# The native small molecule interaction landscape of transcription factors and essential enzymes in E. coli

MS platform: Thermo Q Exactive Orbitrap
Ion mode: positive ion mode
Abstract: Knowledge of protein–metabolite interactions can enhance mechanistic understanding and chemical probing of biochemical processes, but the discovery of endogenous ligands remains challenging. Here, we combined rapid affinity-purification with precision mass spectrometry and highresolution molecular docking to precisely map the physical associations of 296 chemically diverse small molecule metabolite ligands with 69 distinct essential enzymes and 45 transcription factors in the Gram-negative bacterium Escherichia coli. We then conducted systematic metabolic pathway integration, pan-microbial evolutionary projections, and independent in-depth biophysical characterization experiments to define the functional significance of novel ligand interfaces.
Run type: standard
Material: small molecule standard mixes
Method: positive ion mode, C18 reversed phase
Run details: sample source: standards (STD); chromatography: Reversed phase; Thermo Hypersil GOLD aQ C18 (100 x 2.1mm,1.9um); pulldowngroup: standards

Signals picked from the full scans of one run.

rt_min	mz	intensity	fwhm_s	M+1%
3.02	412.926	6.3e5	6	16
3.03	171.029	5.8e6	6	8
3.03	313.001	5.7e6	6	12
3.03	331.011	3.7e6	4	12
3.03	224.948	3.5e6	5	6
3.03	213.076	2.2e6	4	10
3.03	238.964	1.7e6	5	8
3.03	266.995	9.9e5	5	-
3.03	316.024	9.2e5	6	10
3.03	315.039	9.0e5	6	13
3.03	252.943	7.9e5	5	8
3.03	430.936	7.3e5	5	17
3.03	345.027	7.2e5	6	13
3.03	153.018	6.3e5	5	-
3.03	525.070	5.6e5	4	25
3.03	287.071	5.6e5	5	14
3.03	242.959	5.2e5	6	-
3.03	532.208	5.1e5	5	34
3.03	270.954	5.0e5	6	-
3.03	288.964	4.4e5	5	-
3.03	479.064	4.3e5	4	24
3.03	541.080	4.1e5	3	-
3.03	311.005	3.5e5	6	-
3.03	298.014	3.2e5	6	-
3.05	491.064	1.0e7	4	26
3.05	275.092	5.4e6	4	17
3.05	445.161	3.3e6	102	-
3.05	459.127	1.9e6	4	23
3.05	489.069	6.5e5	4	24
3.05	461.103	4.2e5	4	22
3.05	329.011	3.9e5	4	30
3.05	590.989	3.6e5	4	29
3.08	435.192	4.0e5	5	27
3.12	224.985	5.9e5	7	7
3.14	336.123	3.3e7	6	21
3.14	505.197	8.4e5	5	29
3.14	419.197	7.4e5	7	28
3.15	222.095	1.6e6	6	12
3.17	451.223	1.4e6	6	28
3.21	287.055	1.0e6	11	16
3.21	373.001	3.3e5	9	17
3.24	242.285	8.9e5	7	16
3.24	261.042	8.0e5	5	10
3.30	667.133	4.3e6	5	33
3.30	613.214	2.2e6	5	30
3.30	451.160	1.7e6	5	25
3.30	305.102	1.2e6	5	17
3.30	433.150	6.9e5	5	25
3.30	521.075	6.9e5	5	24
3.30	179.070	4.2e5	5	-
3.32	335.098	8.0e5	7	22
3.32	164.985	3.7e5	148	-
3.35	306.186	6.1e5	11	22
3.43	419.197	1.2e6	7	25
3.45	288.142	5.6e5	7	19
3.46	241.204	1.8e6	20	30
3.52	204.102	4.1e5	6	-
3.56	187.076	4.7e5	9	12
3.57	233.081	5.3e5	8	13
3.57	333.006	5.2e5	9	16
3.59	475.224	7.9e5	7	28
3.61	342.264	3.1e6	6	20
3.61	261.024	3.9e5	7	-
3.63	507.250	4.7e6	8	31
3.63	163.076	2.9e6	6	12
3.63	263.001	5.1e5	6	-
3.63	213.066	4.5e5	4	-
3.72	235.170	3.7e5	6	17
3.78	241.204	1.9e6	14	32
3.78	299.022	1.8e6	6	12
3.78	281.011	1.7e6	6	12
3.78	220.954	6.8e5	6	-
3.78	313.037	4.1e5	6	-
3.78	283.049	3.3e5	4	-
3.80	363.053	9.4e5	6	18
3.83	213.127	5.7e5	5	17
3.85	475.223	6.6e5	7	32
3.87	347.222	7.4e7	5	23
3.87	465.157	7.9e6	4	26
3.87	369.203	6.7e6	5	23
3.87	329.211	6.0e6	5	21
3.87	447.146	4.8e6	5	25
3.87	479.172	3.6e6	4	28
3.87	311.200	1.7e6	5	25
3.87	293.190	8.7e5	5	24
3.87	449.184	6.2e5	5	25
3.87	525.160	5.9e5	5	32
3.87	463.161	5.4e5	4	23
3.87	469.143	5.1e5	5	21
3.87	455.128	4.4e5	5	22
3.87	345.206	4.2e5	5	25
3.87	177.055	3.8e5	5	-
3.87	323.021	3.7e5	5	14
3.87	793.360	3.6e5	4	-
3.90	323.058	3.8e5	5	18
3.94	158.154	1.5e6	5	11
3.94	545.229	4.2e5	10	34
3.97	449.090	3.5e5	6	23
4.01	225.149	3.1e5	5	13
4.05	255.175	1.8e6	4	20
4.05	268.147	1.0e6	5	-
4.05	267.138	6.3e5	5	-
4.05	273.185	4.7e5	4	21
4.05	338.139	3.3e5	4	24
4.06	271.170	6.4e6	5	19
4.06	371.095	3.0e6	5	22
4.06	253.159	2.5e6	5	19
4.06	389.105	2.4e6	4	22
4.06	403.121	1.4e6	5	24
4.06	269.154	1.2e6	7	10
4.06	293.152	8.9e5	5	19
4.06	157.065	3.5e5	5	-
4.08	270.163	3.5e5	4	-
4.10	233.154	4.8e5	6	15
4.15	311.185	9.0e6	5	19
4.15	333.167	2.9e6	5	19
4.15	209.117	1.4e6	5	13
4.15	255.123	9.7e5	5	13
4.15	383.115	9.4e5	5	20
4.15	237.112	9.0e5	5	13
4.15	397.131	8.3e5	5	23
4.15	293.175	7.4e5	5	16
4.15	411.110	4.0e5	5	18
4.15	191.107	3.4e5	5	-
4.15	365.105	3.1e5	5	23
4.17	319.103	3.1e7	8	18
4.17	323.096	4.5e5	8	20
4.19	277.180	1.4e6	5	16
4.19	381.136	9.7e5	4	23
4.19	203.107	9.0e5	5	16
4.19	161.096	7.5e5	5	12
4.19	165.055	6.7e5	5	-
4.19	317.172	5.7e5	5	21
4.19	221.117	3.9e5	5	-
4.19	299.162	3.9e5	4	18
4.19	235.169	3.6e5	5	18
4.19	333.115	3.5e5	4	-
4.20	229.122	4.6e5	4	18
4.20	331.227	3.9e5	7	21
4.22	321.108	4.5e5	9	-
4.26	295.191	6.9e5	8	18
4.26	363.178	3.9e5	5	17
4.28	265.180	4.6e5	7	18
4.31	415.212	1.3e6	5	25
4.33	195.102	5.0e5	6	-
4.35	293.175	1.3e6	6	17
4.37	543.155	1.2e6	5	46
4.37	536.289	9.7e5	5	36
4.37	273.079	8.2e5	5	-
4.37	375.198	6.4e5	4	20
4.37	529.178	4.8e5	4	-
4.38	345.242	1.6e8	5	23
4.38	491.232	6.0e7	5	27
4.38	352.132	3.9e7	5	17
4.38	513.214	3.7e7	5	27
4.38	545.151	1.8e7	5	30
4.38	367.224	1.3e7	5	23
4.38	445.167	1.2e7	4	27
4.38	711.458	3.4e6	4	49
4.38	689.477	3.0e6	4	54
4.38	327.231	2.8e6	5	24
4.38	463.177	2.4e6	4	28
4.38	581.127	2.2e6	5	28
4.38	477.193	1.6e6	5	26
4.38	497.240	1.2e6	5	25
4.38	378.111	9.4e5	5	17
4.38	586.154	8.1e5	5	39
4.38	335.105	7.8e5	4	-
4.38	443.171	7.5e5	5	27
4.38	309.221	6.5e5	5	24
4.38	518.194	6.4e5	4	35
4.38	285.221	4.9e5	5	26
4.38	523.180	4.8e5	5	-
4.38	447.204	4.7e5	5	-
4.38	274.098	4.2e5	4	-
4.38	453.148	3.8e5	5	-
4.38	549.146	3.5e5	4	36
4.38	385.234	3.5e5	4	-
4.38	267.210	3.4e5	5	-
4.38	691.081	3.2e5	4	-
4.38	390.299	3.1e5	6	-
4.40	811.306	9.3e5	4	44
4.40	325.200	8.6e5	5	18
4.40	387.192	6.7e5	5	26
4.40	306.290	3.5e5	6	-
4.40	275.164	3.2e5	5	-
4.41	237.148	1.0e6	5	14
4.41	401.089	7.8e5	5	17
4.41	665.316	5.9e5	4	36
4.43	171.029	2.4e6	6	9
4.43	283.154	1.4e6	6	16
4.43	339.092	1.4e6	6	13
4.43	383.078	1.3e6	5	19
4.43	371.118	7.6e5	6	15
4.43	357.102	7.1e5	6	11
4.43	469.403	6.0e5	7	28
4.43	604.263	5.5e5	5	28
4.43	603.228	5.2e5	5	39
4.43	305.136	4.5e5	6	17
4.43	259.135	3.8e5	6	-
4.43	415.105	3.5e5	6	-
4.43	399.095	3.2e5	6	-
4.45	353.108	1.4e6	7	15
4.45	385.134	5.6e5	6	17
4.47	263.094	3.3e5	5	-
4.48	527.213	1.2e6	5	31
4.50	307.063	6.3e6	4	16
4.50	467.188	2.4e6	4	29
4.50	279.068	2.1e6	5	13
4.50	161.132	2.0e6	4	14
4.50	229.120	1.5e6	4	14
4.50	293.084	1.5e6	4	14
4.50	291.090	7.4e5	4	15
4.50	297.034	6.0e5	4	-
4.50	215.052	4.6e5	4	-
4.50	305.068	4.0e5	4	-
4.50	224.165	4.0e5	4	-
4.50	424.998	3.6e5	5	21
4.52	395.364	3.8e6	5	26
4.52	354.285	7.4e5	5	18
4.52	213.127	4.6e5	19	-
4.52	318.207	4.3e5	5	20
4.54	427.118	4.2e5	7	27
4.57	235.170	2.2e6	5	17
4.57	195.175	7.8e5	7	13
4.63	274.274	1.8e7	8	17
4.63	318.300	4.3e5	12	20
4.63	318.281	3.3e5	7	17
4.64	249.185	7.7e5	6	16
4.66	290.269	1.5e6	7	15
4.66	301.141	1.1e6	5	20
4.66	379.084	3.5e5	5	-
4.68	247.205	3.7e5	9	22
4.69	219.174	1.1e8	5	17
4.69	230.248	5.7e7	7	15
4.69	241.156	1.2e7	5	16
4.69	337.109	7.1e6	5	18
4.69	319.099	5.4e6	4	20
4.69	351.125	2.7e6	5	23
4.69	201.164	2.4e6	5	19
4.69	459.323	1.6e6	4	31
4.69	163.112	1.4e6	5	12
4.69	537.266	1.2e6	4	35
4.69	437.341	9.9e5	4	35
4.69	321.137	8.3e5	5	14
4.69	397.113	6.5e5	5	21
4.69	177.127	4.9e5	5	18
4.69	327.080	4.6e5	5	19
4.69	159.117	4.5e5	5	15
4.69	335.114	4.0e5	5	-
4.69	378.112	3.8e5	5	30
4.69	317.104	3.7e5	5	-
4.69	281.172	3.7e5	5	-
4.69	173.132	3.5e5	5	-
4.69	161.132	3.3e5	6	13
4.69	527.237	3.2e5	4	-
4.69	303.126	3.2e5	5	-
4.71	212.237	8.9e5	7	13
4.71	409.201	5.0e5	6	27
4.71	274.255	4.5e5	6	16
4.71	367.172	3.8e5	8	24
4.73	244.263	3.5e5	15	17
4.74	258.279	4.5e5	8	19
4.78	193.101	7.6e6	5	16
4.78	261.088	2.0e6	4	17
4.78	295.041	1.2e6	5	18
4.78	178.078	1.0e6	5	18
4.78	339.031	9.9e5	5	17
4.78	221.096	5.2e5	5	17
4.78	175.075	3.1e5	5	-
4.79	224.107	3.4e7	5	16
4.79	242.117	2.7e7	5	16
4.79	241.110	6.8e6	5	-
4.79	223.099	4.1e6	5	-
4.79	342.042	1.2e6	5	19
4.79	288.289	7.5e5	8	18
4.79	264.099	5.5e5	5	14
4.83	186.222	4.3e5	8	13
4.84	301.141	4.0e6	6	17
4.84	279.159	2.3e6	6	18
4.84	205.086	1.4e6	5	12
4.84	379.084	1.2e6	6	19
4.99	191.143	3.9e5	5	15
5.06	372.232	2.8e7	14	28
5.15	309.204	1.4e6	6	17
5.15	199.169	6.3e5	6	13
5.17	393.258	5.8e5	8	36
5.18	304.170	1.3e7	5	23
5.18	289.146	1.5e6	5	22
5.18	261.115	9.7e5	5	11
5.18	425.214	3.2e5	5	24
5.25	407.185	3.2e5	7	-
5.32	273.257	6.1e7	5	22
5.32	331.260	1.9e7	5	21
5.32	191.179	3.9e6	5	14
5.32	163.148	3.8e6	5	14
5.32	217.195	3.1e6	5	16
5.32	373.182	1.9e6	5	23
5.32	203.179	1.3e6	5	16
5.32	391.193	1.3e6	5	23
5.32	177.164	9.8e5	5	14
5.32	228.232	7.5e5	6	14
5.32	409.203	6.4e5	6	28
5.32	205.195	5.3e5	5	17
5.32	339.272	5.3e5	97	-
5.32	545.508	5.1e5	4	50
5.32	189.164	4.6e5	5	16
5.32	226.951	3.7e5	4	-
5.32	175.148	3.3e5	5	16
5.34	318.300	4.2e5	9	20
5.36	302.305	1.0e6	10	20
5.39	592.541	6.6e5	5	39
5.46	223.064	6.4e5	7	-
5.46	237.079	4.7e5	6	-
5.50	407.279	1.0e6	5	-
5.50	429.262	1.0e6	10	27
5.50	427.246	9.8e5	5	26
5.50	405.264	3.6e5	5	24
5.61	424.364	3.4e5	10	26
5.62	468.390	6.3e5	9	27
5.62	512.416	5.7e5	11	30
5.62	556.443	3.9e5	12	32
5.68	389.269	9.1e5	12	26
5.71	475.298	4.3e5	13	31
5.75	427.246	7.6e5	6	26
5.75	405.264	3.3e5	6	27
5.79	321.261	5.7e5	62	-
5.80	637.306	3.7e6	5	37
5.80	654.332	7.6e5	5	37
5.80	659.288	6.3e5	4	36
5.84	423.235	3.4e5	6	25
5.86	425.378	1.5e6	5	31
5.89	482.405	1.2e6	11	26
5.89	526.432	9.9e5	11	32
5.89	438.379	8.0e5	11	29
5.89	570.458	6.6e5	10	34
5.89	614.484	4.9e5	10	34
5.91	443.335	4.6e5	11	26
5.98	299.062	9.9e5	6	-
5.98	297.083	8.6e5	5	-
5.98	281.051	3.4e5	5	-
6.00	256.264	3.5e6	6	17
6.00	199.148	6.4e5	6	14
6.12	341.287	1.2e6	102	22
6.12	323.277	9.9e5	100	21
6.12	226.951	5.2e5	5	-
6.14	353.266	1.9e7	6	21
6.14	313.274	1.7e7	6	21
6.14	331.284	7.0e6	6	21
6.14	431.209	2.3e6	6	24
6.14	239.237	1.5e6	6	16
6.14	379.262	6.6e5	6	24
6.14	271.263	4.8e5	6	19
6.14	374.307	4.3e5	6	21
6.14	257.247	4.2e5	6	-
6.14	385.203	4.2e5	5	24
6.14	348.311	3.9e5	5	21
6.14	584.473	3.9e5	11	33
6.14	421.180	3.5e5	6	24
6.14	457.350	3.3e5	11	27
6.14	357.281	3.1e5	9	25
6.15	496.421	7.7e5	10	30
6.15	540.447	6.1e5	10	29
6.15	684.613	3.3e5	5	45
6.17	282.279	2.0e6	11	19
6.17	452.394	5.8e5	11	-
6.19	355.303	6.1e5	81	-
6.24	518.369	1.2e6	5	30
6.24	226.951	5.0e5	5	-
6.24	523.324	5.0e5	5	29
6.41	371.101	1.2e6	6	28
6.41	338.342	9.8e5	7	21
6.41	355.070	7.6e5	6	26
6.41	478.178	3.5e5	5	38
6.46	477.264	3.6e5	7	-
6.48	329.177	2.8e6	6	18
6.48	311.167	2.6e6	6	19
6.48	343.193	1.8e6	6	18
6.48	365.285	1.0e6	63	22
6.48	567.407	5.2e5	5	38
6.50	271.263	8.1e5	8	17
6.50	375.219	3.6e5	6	22
6.50	327.289	3.6e5	64	24
6.52	284.295	3.9e6	6	20
6.52	383.315	1.3e6	5	24
6.52	423.308	4.6e5	5	25
6.52	381.318	4.2e5	47	-
6.53	517.308	3.6e5	5	35
6.57	557.209	7.1e5	6	25
6.60	325.292	1.1e7	65	22
6.60	226.951	8.0e5	4	-
6.60	379.300	7.5e5	46	-
6.60	310.310	6.4e5	9	-
6.62	712.644	5.1e5	6	51
6.62	355.192	3.6e5	6	-
6.62	402.338	3.4e5	6	38
6.62	413.344	3.2e5	64	31
6.63	381.297	2.6e7	6	23
6.63	341.305	1.9e7	6	23
6.63	359.315	9.8e6	6	23
